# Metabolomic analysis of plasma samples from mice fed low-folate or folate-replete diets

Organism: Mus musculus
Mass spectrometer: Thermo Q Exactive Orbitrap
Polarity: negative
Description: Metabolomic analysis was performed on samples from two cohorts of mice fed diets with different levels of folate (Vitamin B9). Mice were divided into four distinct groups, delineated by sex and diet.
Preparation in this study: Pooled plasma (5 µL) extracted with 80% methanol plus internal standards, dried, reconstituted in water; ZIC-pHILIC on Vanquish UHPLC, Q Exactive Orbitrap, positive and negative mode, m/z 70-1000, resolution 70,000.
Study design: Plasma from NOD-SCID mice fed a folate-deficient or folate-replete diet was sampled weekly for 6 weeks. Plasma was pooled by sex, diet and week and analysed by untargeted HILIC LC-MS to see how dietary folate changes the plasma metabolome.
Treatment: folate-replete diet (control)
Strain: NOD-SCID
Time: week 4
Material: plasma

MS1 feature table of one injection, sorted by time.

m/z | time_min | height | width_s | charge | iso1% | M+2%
276.064 | 9.32 | 1.5e5 | 7 | - | - | -
514.102 | 9.32 | 1.3e5 | 6 | - | - | -
181.966 | 9.32 | 1.2e5 | 7 | - | - | -
871.596 | 9.32 | 9.6e4 | 77 | - | - | -
203.057 | 9.32 | 7.3e4 | 12 | - | - | -
100.041 | 9.32 | 4.4e4 | 131 | - | - | -
98.967 | 9.32 | 3.7e4 | 9 | - | - | -
382.049 | 9.34 | 4.1e5 | 8 | - | - | -
79.957 | 9.34 | 4.1e5 | 6 | - | - | -
109.041 | 9.34 | 3.8e5 | 10 | - | - | -
309.110 | 9.34 | 3.8e5 | 12 | - | - | -
286.061 | 9.34 | 3.6e5 | 9 | - | - | -
432.130 | 9.34 | 3.1e5 | 7 | - | - | -
458.127 | 9.34 | 2.7e5 | 6 | - | - | -
202.073 | 9.34 | 2.6e5 | 10 | - | - | -
492.121 | 9.34 | 1.4e5 | 12 | - | - | -
98.025 | 9.34 | 1.3e5 | 140 | - | - | -
188.104 | 9.34 | 1.1e5 | 12 | - | - | -
281.028 | 9.34 | 1.0e5 | 10 | - | - | -
436.114 | 9.34 | 9.6e4 | 8 | - | - | -
986.803 | 9.34 | 9.1e4 | 16 | - | - | -
807.382 | 9.34 | 8.7e4 | 10 | - | - | -
291.131 | 9.34 | 8.0e4 | 7 | - | - | -
887.919 | 9.34 | 8.0e4 | 8 | - | - | -
457.130 | 9.34 | 7.9e4 | 6 | - | - | -
101.072 | 9.34 | 7.3e4 | 12 | - | - | -
881.574 | 9.34 | 6.1e4 | 10 | - | - | -
199.098 | 9.34 | 5.7e4 | 22 | - | - | -
201.077 | 9.34 | 5.4e4 | 77 | - | - | -
297.244 | 9.34 | 4.5e4 | 69 | - | - | -
187.098 | 9.34 | 4.3e4 | 19 | - | - | -
250.040 | 9.34 | 4.0e4 | 6 | - | - | -
244.083 | 9.34 | 3.5e4 | 9 | - | - | -
396.168 | 9.34 | 3.4e4 | 17 | - | - | -
145.057 | 9.36 | 4.0e5 | 6 | - | - | -
321.081 | 9.36 | 3.7e5 | 14 | - | - | -
819.564 | 9.36 | 2.0e5 | 117 | - | - | -
337.090 | 9.36 | 1.6e5 | 9 | - | - | -
842.562 | 9.36 | 1.4e5 | 71 | - | - | -
145.098 | 9.36 | 1.1e5 | 13 | - | - | -
